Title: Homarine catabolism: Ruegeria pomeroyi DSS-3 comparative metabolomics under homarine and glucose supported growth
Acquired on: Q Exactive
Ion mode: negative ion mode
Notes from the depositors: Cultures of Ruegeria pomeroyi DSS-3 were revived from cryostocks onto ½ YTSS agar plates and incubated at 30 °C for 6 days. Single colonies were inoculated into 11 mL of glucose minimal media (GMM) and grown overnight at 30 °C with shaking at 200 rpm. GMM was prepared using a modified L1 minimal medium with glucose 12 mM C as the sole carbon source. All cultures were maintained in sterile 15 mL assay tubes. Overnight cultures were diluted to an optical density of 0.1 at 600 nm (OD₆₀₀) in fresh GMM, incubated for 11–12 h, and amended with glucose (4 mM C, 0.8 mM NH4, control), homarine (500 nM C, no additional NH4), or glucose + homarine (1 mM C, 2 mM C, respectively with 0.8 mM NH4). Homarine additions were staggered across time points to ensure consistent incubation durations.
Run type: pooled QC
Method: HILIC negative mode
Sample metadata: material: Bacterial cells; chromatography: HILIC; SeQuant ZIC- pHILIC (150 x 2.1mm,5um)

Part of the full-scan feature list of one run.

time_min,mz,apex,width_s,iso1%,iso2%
0.09,116.9274,1.6e7,7,-,-
0.09,83.0239,6.5e6,3,-,-
0.09,68.0130,5.8e6,3,-,-
0.09,109.0396,5.2e6,7,-,-
0.09,61.9871,4.8e6,9,-,-
0.09,85.9984,4.3e6,6,-,-
0.09,98.0235,3.5e6,4,-,-
0.09,86.0235,2.3e6,4,-,-
0.09,80.9640,2.1e6,4,-,-
0.09,82.0286,1.7e6,6,-,-
0.09,99.0188,1.6e6,6,-,-
0.09,96.0079,1.5e6,4,-,-
0.09,111.0188,1.4e6,4,-,-
0.09,108.0195,1.4e6,4,-,-
0.09,72.9919,1.2e6,4,-,-
0.09,69.0082,1.0e6,5,-,-
0.09,114.0185,9.1e5,4,-,-
0.09,101.0232,9.1e5,4,-,-
0.09,85.0395,8.6e5,4,-,-
0.09,72.0079,8.3e5,4,-,-
0.09,100.0028,8.0e5,6,-,-
0.09,87.0075,7.2e5,4,-,-
0.09,100.0392,6.3e5,6,-,-
0.09,88.0028,5.6e5,6,-,-
0.09,87.0188,5.1e5,4,-,-
0.09,112.9981,4.8e5,4,-,-
0.09,71.0126,4.4e5,4,-,-
0.11,73.0157,5.2e6,3,-,-
0.11,74.0235,1.3e6,4,-,-
0.13,99.9246,8.5e5,4,-,-
0.13,96.9589,6.2e5,8,-,-
0.14,283.2642,3.3e7,6,20,2
0.14,255.2329,1.4e7,6,17,2
0.14,135.9441,1.4e6,5,-,-
0.14,137.9395,4.9e5,3,-,-
0.16,75.0075,1.6e6,251,-,-
0.16,311.2957,5.8e5,5,-,-
0.16,82.0399,4.5e5,8,-,-
0.75,83.0238,1.4e6,10,4,-
0.75,109.0395,7.3e5,10,-,-
0.75,132.0557,5.7e5,8,-,-
0.75,65.0133,5.1e5,5,-,-
0.75,82.0398,4.9e5,15,-,-
0.77,98.9478,4.9e5,46,-,-
0.79,156.0116,7.6e6,422,6,-
0.79,61.9871,2.0e6,5,-,-
0.87,106.0399,5.2e6,5,5,-
0.87,107.0351,8.8e5,5,-,-
0.87,132.0557,5.6e5,5,-,-
0.87,145.0510,4.4e5,5,-,-
0.90,116.9274,9.4e5,19,-,-
0.95,61.9871,1.8e6,8,-,-
1.04,83.0238,1.2e6,26,-,-
1.19,61.9871,1.9e6,9,-,-
1.23,82.0398,4.7e5,6,-,-
1.30,298.9429,5.0e5,10,5,-
1.30,351.0448,4.3e5,9,16,-
1.31,61.9871,1.7e6,7,-,-
1.43,223.0195,6.1e5,8,8,-
1.48,157.1225,8.0e5,9,-,-
1.51,61.9871,1.8e6,12,-,-
1.57,143.1068,8.4e5,8,9,-
1.66,61.9871,1.9e6,8,-,-
1.67,129.0910,1.3e6,7,9,-
1.74,106.0399,7.1e6,7,6,-
1.74,107.0351,1.4e6,7,-,-
1.74,83.0238,1.3e6,9,4,-
1.74,132.0556,8.2e5,6,-,-
1.74,91.0289,7.6e5,7,-,-
1.74,65.0133,5.9e5,7,-,-
1.74,92.0242,5.3e5,7,-,-
1.74,120.0556,4.7e5,7,-,-
1.74,145.0510,4.5e5,8,-,-
1.74,105.0446,4.4e5,6,-,-
1.81,83.0238,9.8e5,4,-,-
1.89,149.0599,2.0e6,7,9,-
1.89,61.9871,1.9e6,15,-,-
1.91,115.0753,5.6e6,6,7,-
1.91,83.0239,9.6e5,7,-,-
1.99,81.0446,1.5e6,400,-,-
2.00,61.9871,1.9e6,5,-,-
2.00,149.0759,6.4e5,11,11,-
2.08,61.9871,1.7e6,4,-,-
2.11,98.9545,4.5e5,16,-,-
2.13,83.0238,1.2e6,27,-,-
2.16,61.9954,3.5e6,5,-,-
2.18,167.0866,1.4e6,6,10,-
2.18,237.1242,4.4e5,51,16,-
2.19,101.0596,1.8e6,5,4,-
2.19,98.9478,6.4e5,14,-,-
2.22,209.0451,1.4e6,4,-,-
2.22,91.0208,5.1e5,5,-,-
2.24,357.0616,9.9e5,4,20,-
2.24,178.0264,8.0e5,4,17,-
2.24,121.0284,6.5e5,4,-,-
2.30,61.9871,2.0e6,6,-,-
2.30,233.0664,4.3e5,9,-,-
2.38,61.9871,2.0e6,7,-,-
2.40,116.9274,6.5e5,14,-,-
2.52,124.9903,6.5e5,19,5,6
2.54,61.9871,1.9e6,6,-,-
2.57,83.0238,7.0e5,9,-,-
2.57,116.9274,5.8e5,42,-,-
2.74,61.9871,1.8e6,12,-,-
2.86,61.9871,2.1e6,19,-,-
2.95,95.9789,4.8e5,20,-,-
2.97,83.0238,1.5e6,8,-,-
2.97,82.0398,7.7e5,6,-,-
2.97,121.0508,5.7e5,4,-,-
2.97,91.0289,5.4e5,3,-,-
2.97,65.0132,5.0e5,8,-,-
3.11,129.0597,4.5e6,16,5,-
3.12,61.9871,2.0e6,6,-,-
3.25,95.9789,4.8e5,14,-,-
3.33,106.0399,6.4e6,5,6,-
3.33,91.0289,7.5e5,5,6,-
3.33,132.0557,6.8e5,6,7,-
3.33,120.0556,4.8e5,5,-,-
3.33,145.0510,4.6e5,4,-,-
3.35,83.0238,1.8e6,8,-,-
3.35,107.0351,1.4e6,5,-,-
3.35,82.0398,8.3e5,5,-,-
3.35,121.0508,6.3e5,4,-,-
3.57,61.9871,2.0e6,10,-,-
3.57,186.0063,6.4e5,22,-,-
3.57,80.9639,4.9e5,20,-,-
3.71,82.9529,5.7e5,14,-,-
3.76,61.9871,1.7e6,4,-,-
3.85,107.0351,1.3e6,5,-,-
3.85,132.0557,8.5e5,5,-,-
3.85,98.9478,5.1e5,165,-,-
3.85,130.0400,4.5e5,5,-,-
3.85,105.0446,4.3e5,5,-,-
3.88,65.0133,6.2e5,6,-,-
3.88,82.0398,5.7e5,8,-,-
3.90,83.0238,1.5e6,9,-,-
3.90,95.9789,6.1e5,63,-,-
3.90,207.0658,5.4e5,7,16,-
3.92,107.0354,7.8e5,7,-,-
3.93,61.9871,2.0e6,10,-,-
3.93,172.9571,1.5e6,127,-,-
4.01,61.9871,2.0e6,5,-,-
4.06,107.0351,2.7e6,4,5,-
4.06,61.9871,2.0e6,6,-,-
4.06,109.0395,1.5e6,4,6,-
4.06,132.0556,1.1e6,4,9,-
4.06,121.0508,9.6e5,4,-,-
4.06,91.0289,8.6e5,9,-,-
4.06,82.0398,7.5e5,4,-,-
4.06,120.0556,7.0e5,4,-,-
4.06,163.0617,5.8e5,4,-,-
4.06,145.0510,5.0e5,6,-,-
4.06,134.0349,4.9e5,4,-,-
4.06,133.0509,4.9e5,4,-,-
4.06,136.0506,4.8e5,4,-,-
4.06,118.0399,4.8e5,4,-,-
4.06,148.0506,4.2e5,4,-,-
4.06,124.0505,4.2e5,4,-,-
4.06,135.0665,4.1e5,4,-,-
4.22,154.9464,5.6e5,123,-,-
4.45,65.0132,6.8e5,6,-,-
4.45,92.0242,4.3e5,6,-,-
4.47,83.0238,1.2e6,9,-,-
4.49,62.9841,2.6e6,7,-,-
4.49,107.0354,6.2e5,7,-,-
4.50,80.9639,5.8e5,48,-,-
4.53,75.0075,1.6e6,118,-,-
4.53,146.9650,4.7e5,22,-,-
4.55,80.9639,6.7e5,27,-,-
4.60,62.9841,3.2e6,7,-,-
4.61,61.9871,1.9e7,22,-,-
4.66,106.0399,5.7e6,19,5,-
4.66,83.0238,1.5e6,15,-,-
4.66,107.0351,8.9e5,21,-,-
4.66,109.0395,8.3e5,27,6,-
4.66,91.0289,6.2e5,14,-,-
4.69,179.0867,1.2e6,38,-,-
4.74,95.9789,5.5e5,27,-,-
4.82,83.0238,1.3e6,16,5,-
4.87,95.9789,5.7e5,13,-,-
4.98,134.0461,1.3e6,29,-,-
5.05,103.0388,1.6e6,56,-,-
5.10,83.0238,1.0e6,20,-,-
5.16,61.9871,2.1e6,8,-,-
5.18,95.9789,5.8e5,17,-,-
5.28,61.9871,1.9e6,4,-,-
5.34,61.9871,2.1e6,7,-,-
5.50,61.9871,2.1e6,5,-,-
5.50,83.0238,1.1e6,17,4,-
5.50,65.0132,6.0e5,4,-,-
5.50,82.0398,5.7e5,4,-,-
5.59,80.9639,5.0e5,32,-,-
5.62,95.9789,6.4e5,25,-,-
5.69,61.9871,2.1e6,21,-,-
5.72,95.9789,5.6e5,5,-,-
5.75,83.0238,1.0e6,21,-,-
6.08,95.9789,5.9e5,35,-,-
6.22,61.9871,1.9e6,10,-,-
6.28,80.9639,5.7e5,6,-,-
6.31,96.9762,4.3e5,10,-,-
6.33,61.9871,2.0e6,5,-,-
6.47,61.9871,2.1e6,9,-,-
6.47,75.0075,1.3e6,24,-,-
6.47,95.9789,5.8e5,11,-,-
6.54,61.9871,2.1e6,4,-,-
6.57,95.9789,5.4e5,5,-,-
6.65,95.9789,5.3e5,20,-,-
6.77,106.0399,1.2e7,4,6,-
6.77,107.0351,7.4e6,4,-,-
6.77,61.9871,4.8e6,10,-,-
6.77,109.0395,3.4e6,4,-,-
6.77,132.0557,3.2e6,4,8,-
6.77,121.0508,3.2e6,4,-,-
6.77,83.0238,2.8e6,4,-,-
6.77,82.0398,2.0e6,4,-,-
6.77,145.0510,2.0e6,4,-,-
6.77,66.0085,1.6e6,5,-,-
6.77,134.0349,1.5e6,4,-,-
6.77,163.0617,1.5e6,4,-,-
6.77,148.0507,1.4e6,4,-,-
6.77,91.0289,1.4e6,4,-,-
6.77,133.0509,1.4e6,4,-,-
6.77,120.0556,1.4e6,4,-,-
6.77,166.0535,1.3e6,519,-,-
6.77,136.0506,1.3e6,4,-,-
6.77,75.0075,1.2e6,19,-,-
6.77,131.0353,1.1e6,4,-,-
6.77,135.0666,1.1e6,4,-,-
6.77,118.0399,1.0e6,4,-,-
6.77,150.0663,1.0e6,4,-,-
6.77,122.0348,9.5e5,4,-,-
6.77,175.0618,9.3e5,5,-,-
6.77,147.0667,8.7e5,4,-,-
6.77,171.0668,8.4e5,4,-,-
6.77,92.0242,8.1e5,4,-,-
6.77,157.0511,7.6e5,4,-,-
6.77,68.0130,7.5e5,4,-,-
6.77,130.0400,7.3e5,4,-,-
6.77,98.9478,6.8e5,136,-,-
6.77,124.0505,6.8e5,4,-,-
6.77,159.0668,6.7e5,4,-,-
6.77,177.0774,6.6e5,4,-,-
6.77,123.0553,6.2e5,4,-,-
6.77,162.0664,6.1e5,5,-,-
6.77,105.0446,6.0e5,4,-,-
6.77,149.0459,5.9e5,6,-,-
6.77,138.0663,5.9e5,4,-,-
6.77,186.0779,5.9e5,4,-,-
6.77,108.0191,5.1e5,6,-,-
6.77,202.0730,4.9e5,7,-,-
6.77,189.0775,4.7e5,5,-,-
6.77,65.0133,4.7e5,11,-,-
6.77,110.0348,4.6e5,4,-,-
6.77,146.0714,4.4e5,4,-,-
6.77,172.0620,4.3e5,6,-,-
6.77,160.0619,4.3e5,6,-,-
6.77,161.0459,4.3e5,4,-,-
6.83,61.9871,2.3e6,4,-,-
6.85,83.0238,1.1e6,16,-,-
7.02,95.9789,4.7e5,12,-,-
7.05,75.0075,1.0e6,7,-,-
7.24,107.0351,9.7e5,16,5,-
7.29,83.0238,1.4e6,12,-,-
7.29,145.0510,4.3e5,7,-,-
7.32,61.9871,2.7e6,32,-,-
7.36,128.0342,1.3e6,12,6,-
7.38,81.0446,5.3e5,6,-,-
7.42,126.9970,2.1e6,13,-,-
7.56,75.0075,1.1e6,39,-,-
7.58,106.0398,4.5e6,8,5,1
7.58,83.0238,1.5e6,8,-,-
7.58,81.0446,9.6e5,43,-,-
7.58,109.0395,8.3e5,8,-,-
7.58,132.0556,7.0e5,24,-,-
7.58,91.0289,6.4e5,8,-,-
7.58,82.0398,4.9e5,7,-,-
7.58,65.0132,4.7e5,7,-,-
7.58,145.0510,4.6e5,9,-,-
7.64,172.9571,3.2e6,61,-,-
7.64,61.9871,2.1e6,14,-,-
7.64,232.9243,4.7e5,23,-,-
7.66,80.9639,4.8e5,14,-,-
7.67,96.9762,4.3e5,27,-,-
7.69,154.9464,1.0e6,59,-,-
7.70,95.9789,6.6e5,29,-,-
7.77,61.9871,2.7e6,7,-,-
7.77,107.0351,1.0e6,9,-,-
7.77,66.0085,6.1e5,5,-,-
7.77,82.0398,4.8e5,5,-,-
7.77,121.0508,4.7e5,6,-,-
7.94,83.0238,1.6e6,9,-,-
7.94,109.0395,1.0e6,8,6,-
7.94,65.0132,5.4e5,8,-,-
7.94,82.0398,5.2e5,8,-,-
7.94,68.0130,5.1e5,7,-,-
7.94,82.0286,4.6e5,8,-,-
7.94,92.0242,4.2e5,8,-,-
7.95,95.9789,6.3e5,10,-,-
8.02,78.9176,1.6e7,28,-,-
8.02,75.0075,1.3e6,20,3,-
8.02,182.8242,4.8e5,32,-,-
8.04,80.9156,1.9e7,28,-,-
8.04,140.9182,1.6e6,33,-,-
8.08,142.9162,1.7e6,33,-,-
8.11,75.0075,1.1e6,28,-,-
8.11,95.9789,6.3e5,7,-,-
8.13,254.8819,1.9e6,40,-,-
8.13,252.8839,1.8e6,41,-,-
8.16,303.6811,4.2e5,40,-,-
8.18,96.9762,4.7e5,33,-,-
8.20,106.0398,3.1e6,14,-,-
8.20,107.0351,1.4e6,5,-,-
8.20,81.0445,8.4e5,6,-,-
8.20,132.0556,7.4e5,9,-,-
8.20,121.0508,4.7e5,4,-,-
8.20,133.0509,4.1e5,4,-,-
8.25,81.0446,7.4e5,41,-,-
8.25,95.9789,6.5e5,9,-,-
8.31,332.8593,6.8e5,20,-,-
8.31,330.8614,6.1e5,22,-,-
8.41,95.9789,6.7e5,35,-,-
8.41,96.9762,4.7e5,11,-,-
8.51,154.9464,6.7e5,15,-,-
8.54,172.9571,1.8e6,15,-,-
8.64,96.9762,4.4e5,9,-,-
8.65,75.0075,8.5e5,7,-,-
8.73,66.0085,7.0e5,7,-,-
8.74,153.0386,9.9e5,16,5,-
8.81,75.0075,8.1e5,51,-,-
8.81,132.0556,5.2e5,15,8,-
8.87,94.9238,4.1e5,10,-,-
8.93,259.1299,4.8e5,26,16,-
8.95,81.0446,5.0e5,4,-,-
8.95,209.9337,4.3e5,45,-,-
8.97,61.9871,1.8e6,36,-,-
9.01,134.8936,4.7e5,41,-,-
9.16,330.9190,6.4e5,62,-,-
9.50,94.9238,7.3e5,42,-,-
9.53,83.0238,5.0e5,16,-,-
9.56,92.9268,1.1e6,69,-,-
9.58,159.0766,8.3e6,14,7,1
9.59,141.0659,9.5e5,13,5,2
9.62,94.9238,7.2e5,8,-,-
9.62,70.9448,6.5e5,35,-,-
9.64,96.9686,5.7e6,57,-,-
9.64,61.9871,2.1e6,50,-,-
9.64,72.9419,5.3e5,39,-,-
9.70,112.9844,4.5e5,64,-,-
9.76,98.9656,2.4e6,58,-,-
9.78,132.0557,4.2e5,15,-,-
9.79,167.0202,8.1e5,14,-,-
9.84,245.1141,1.3e6,11,12,-
9.84,94.9238,6.9e5,7,-,-
9.84,149.0445,4.1e5,10,-,-
9.92,94.9239,6.8e5,5,-,-
9.95,208.9341,4.0e6,15,-,-
9.95,215.0323,7.4e5,11,8,39
9.95,245.0430,6.6e5,9,7,-
9.96,160.0607,3.2e6,7,6,-
9.96,210.9312,1.7e6,14,-,-
9.96,142.0500,6.1e5,7,7,-
9.98,157.0098,6.2e5,7,8,-
9.99,81.0445,5.1e5,4,-,-
10.03,286.9120,9.6e5,16,-,-
10.03,80.9639,4.2e5,34,-,-
10.03,288.9089,4.2e5,13,-,-
10.04,96.9762,4.1e5,12,-,-
10.10,166.0535,6.2e5,65,-,-
10.14,96.9762,4.9e5,8,-,-
10.20,81.0446,6.3e5,12,7,-
10.22,83.0238,8.0e5,41,-,-
10.25,96.9762,5.0e5,5,-,-
10.26,95.9789,8.3e5,27,-,-
10.26,81.0446,6.1e5,14,-,-
10.28,213.0780,3.0e6,859,5,-
10.33,212.0745,2.7e7,876,-,-
10.34,96.9685,5.9e5,9,-,-
10.38,128.0314,1.3e6,13,-,-
10.54,61.9871,1.8e6,40,-,-
10.54,75.0075,8.0e5,37,-,-
10.56,154.9465,2.0e6,81,-,-
10.57,172.9571,6.4e6,81,-,-
10.57,232.9244,1.1e6,63,-,-
10.57,310.9021,4.6e5,58,-,-
10.61,174.9539,4.4e5,80,-,-
10.65,61.9871,1.7e6,7,-,-
10.65,173.9567,6.7e5,81,-,-
10.65,81.0446,6.5e5,24,-,-
10.67,96.9762,5.8e5,14,-,-
10.85,75.0075,6.6e5,18,-,-
10.87,61.9871,1.6e6,17,-,-
10.92,142.0500,8.9e5,12,7,-
10.98,96.9762,5.8e5,18,-,-
11.00,165.0185,2.5e6,10,9,-
11.00,121.0284,8.9e5,10,9,-
11.00,81.0446,6.1e5,6,-,-
11.04,75.0075,7.0e5,6,-,-
11.06,81.0445,6.5e5,6,-,-
11.12,319.0270,1.3e6,12,13,7
11.12,127.0502,8.2e5,11,8,7
